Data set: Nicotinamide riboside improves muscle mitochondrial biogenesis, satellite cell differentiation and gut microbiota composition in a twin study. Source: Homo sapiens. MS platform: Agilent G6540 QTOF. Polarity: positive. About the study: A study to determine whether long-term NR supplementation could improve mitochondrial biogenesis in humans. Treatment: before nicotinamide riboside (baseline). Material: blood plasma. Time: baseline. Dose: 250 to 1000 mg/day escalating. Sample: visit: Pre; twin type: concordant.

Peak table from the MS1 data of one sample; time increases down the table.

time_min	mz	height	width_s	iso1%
4.10	365.341	3.9e2	12	-
4.11	196.144	3.8e2	4	-
4.12	139.123	1.7e3	12	-
4.12	158.155	5.9e2	9	-
4.12	136.051	3.6e2	4	-
4.12	498.395	3.6e2	9	-
4.13	679.511	9.5e2	13	57
4.13	226.158	7.3e2	3	-
4.13	111.091	6.1e2	3	-
4.13	203.065	5.2e2	6	-
4.13	155.117	5.2e2	4	-
4.14	226.182	6.1e2	6	-
4.14	382.379	5.9e2	6	-
4.14	211.147	4.3e2	5	-
4.14	358.091	3.9e2	5	-
4.15	146.092	5.4e2	4	-
4.15	279.159	3.6e2	4	-
4.16	193.142	8.1e2	9	-
4.16	234.222	7.9e2	5	-
4.16	538.538	4.8e2	18	-
4.16	364.308	4.8e2	5	-
4.16	133.076	4.4e2	8	-
4.17	143.118	1.5e3	7	-
4.17	336.317	7.8e2	5	-
4.17	175.072	5.7e2	3	-
4.18	223.155	5.4e2	12	-
4.18	364.144	4.9e2	12	-
4.18	724.504	4.2e2	4	-
4.19	62.060	7.0e2	3	-
4.20	227.172	1.1e3	4	-
4.20	174.124	8.3e2	9	-
4.20	600.472	7.9e2	4	-
4.20	184.144	6.7e2	9	-
4.20	272.234	5.3e2	18	-
4.20	347.312	5.3e2	4	-
4.20	171.150	4.6e2	10	-
4.20	280.238	4.4e2	7	-
4.20	327.201	4.2e2	6	-
4.22	384.347	1.3e3	16	-
4.22	175.145	4.6e2	4	-
4.22	386.119	3.8e2	4	-
4.22	344.225	3.6e2	11	-
4.23	131.049	1.8e3	4	-
4.23	198.158	4.7e2	16	-
4.23	145.097	4.6e2	7	-
4.23	256.175	4.4e2	7	-
4.23	252.205	3.9e2	10	-
4.24	149.060	1.7e3	4	-
4.24	103.054	1.2e3	3	-
4.24	258.108	1.1e3	4	-
4.24	828.533	8.7e2	4	76
4.24	243.134	6.2e2	11	-
4.24	428.383	6.0e2	20	-
4.24	167.152	5.9e2	4	-
4.24	529.221	4.9e2	2	-
4.24	126.066	4.0e2	4	-
4.25	312.228	8.3e2	7	-
4.25	141.101	8.0e2	12	-
4.25	242.221	7.9e2	21	-
4.25	210.050	6.8e2	5	-
4.25	210.159	6.6e2	12	-
4.25	229.197	4.5e2	9	-
4.26	227.174	1.2e3	20	-
4.26	226.159	1.1e3	13	-
4.26	212.144	1.0e3	34	-
4.26	226.184	6.5e2	9	-
4.26	392.290	5.5e2	15	-
4.26	372.348	4.8e2	13	-
4.27	142.098	7.6e2	9	-
4.28	114.065	8.5e2	8	-
4.28	498.400	4.3e2	10	-
4.28	127.086	4.3e2	8	-
4.28	157.169	4.2e2	5	-
4.28	645.497	3.8e2	12	-
4.29	244.191	1.0e3	9	-
4.29	222.113	6.6e2	12	-
4.29	322.282	6.2e2	15	-
4.29	469.437	6.1e2	7	-
4.29	114.091	4.9e2	13	-
4.29	454.370	3.6e2	4	-
4.30	336.314	8.6e2	15	-
4.30	282.279	6.2e2	4	-
4.30	251.183	5.8e2	12	-
4.30	208.136	5.1e2	16	-
4.30	385.350	3.8e2	24	-
4.31	224.128	1.0e3	9	-
4.31	794.550	9.3e2	5	61
4.31	428.337	8.7e2	15	-
4.31	702.535	6.6e2	10	-
4.31	242.222	6.4e2	3	-
4.31	435.182	5.7e2	4	-
4.31	243.206	5.6e2	16	-
4.31	89.059	4.5e2	15	-
4.31	365.345	4.4e2	18	-
4.31	131.162	4.2e2	4	-
4.31	424.203	3.8e2	4	-
4.32	359.123	7.5e2	16	-
4.32	266.106	6.0e2	9	-
4.32	300.203	4.5e2	15	-
4.32	251.153	4.4e2	17	-
4.32	154.085	3.9e2	7	-
4.32	416.146	3.6e2	7	-
4.33	337.142	1.6e3	12	-
4.33	175.107	8.7e2	19	-
4.33	408.180	8.6e2	10	-
4.33	172.100	7.9e2	5	-
4.33	197.128	5.8e2	7	-
4.33	170.129	4.1e2	13	-
4.34	309.298	5.2e2	26	-
4.34	237.170	4.9e2	18	-
4.34	473.132	4.6e2	4	-
4.35	130.065	1.9e3	4	-
4.35	142.064	1.5e3	3	-
4.35	117.058	1.4e3	4	-
4.35	375.099	1.3e3	6	-
4.35	666.188	1.2e3	2	46
4.35	688.170	9.9e2	3	-
4.35	265.034	7.6e2	5	-
4.35	446.134	6.9e2	4	-
4.35	541.235	5.4e2	4	-
4.35	487.086	4.1e2	4	-
4.35	160.075	3.9e2	6	-
4.35	185.126	3.7e2	5	-
4.36	170.060	1.9e3	4	-
4.36	249.134	1.3e3	4	-
4.36	218.092	1.2e3	4	-
4.36	115.055	1.1e3	4	-
4.36	157.076	1.0e3	4	-
4.36	158.083	1.0e3	4	-
4.36	870.278	7.6e2	2	-
4.36	312.326	7.3e2	21	-
4.36	702.165	7.0e2	2	50
4.36	243.289	6.5e2	4	-
4.36	867.548	6.0e2	4	-
4.36	202.118	5.8e2	6	-
4.36	432.120	5.8e2	5	-
4.36	181.170	4.6e2	14	-
4.36	116.056	4.2e2	3	-
4.37	520.055	8.3e2	4	-
4.37	707.492	7.6e2	13	48
4.37	196.024	5.7e2	5	-
4.37	430.162	5.6e2	6	-
4.37	180.049	5.4e2	10	-
4.37	402.099	4.0e2	16	-
4.37	111.092	3.9e2	8	-
4.38	115.086	8.5e2	5	-
4.38	167.087	5.7e2	7	-
4.38	171.148	4.6e2	7	-
4.38	181.134	4.5e2	13	-
4.39	557.447	6.3e2	12	-
4.39	123.056	4.4e2	9	-
4.39	422.348	3.6e2	5	-
4.40	156.114	6.6e2	35	-
4.40	615.486	5.3e2	10	-
4.40	498.403	5.2e2	7	-
4.40	356.079	3.7e2	13	-
4.41	122.095	7.0e2	7	-
4.41	251.186	6.1e2	19	-
4.41	157.170	4.9e2	7	-
4.41	440.381	3.7e2	5	-
4.42	243.286	7.2e2	6	-
4.42	299.140	6.3e2	4	-
4.42	309.227	4.4e2	15	-
4.42	227.212	4.0e2	6	-
4.43	72.081	8.8e2	5	-
4.43	322.286	7.8e2	10	-
4.43	392.289	5.5e2	15	-
4.43	344.226	5.0e2	8	-
4.43	145.985	4.1e2	5	-
4.44	129.102	9.3e2	36	-
4.44	276.195	6.9e2	14	-
4.44	199.181	3.6e2	9	-
4.45	114.056	1.2e3	32	-
4.45	157.134	8.2e2	12	-
4.45	139.050	4.9e2	46	-
4.45	281.193	4.5e2	6	-
4.45	375.098	4.3e2	6	-
4.45	150.112	4.3e2	7	-
4.45	409.373	4.2e2	6	-
4.45	206.191	3.6e2	6	-
4.46	571.456	8.1e2	5	-
4.46	289.291	5.0e2	20	-
4.46	181.169	3.7e2	11	-
4.47	339.345	1.1e3	19	21
4.47	239.149	8.5e2	26	-
4.47	541.447	4.2e2	10	-
4.48	382.379	8.7e2	10	-
4.48	202.118	4.2e2	5	-
4.49	203.065	6.8e2	6	-
4.49	173.079	4.5e2	8	-
4.49	90.935	4.2e2	13	-
4.49	96.922	4.1e2	6	-
4.49	396.352	4.0e2	7	-
4.50	263.139	1.2e3	2	-
4.50	122.054	7.9e2	10	-
4.50	223.155	7.2e2	17	-
4.50	351.329	4.2e2	18	-
4.51	378.328	6.6e2	6	-
4.51	199.128	4.9e2	6	-
4.52	311.314	7.0e2	6	-
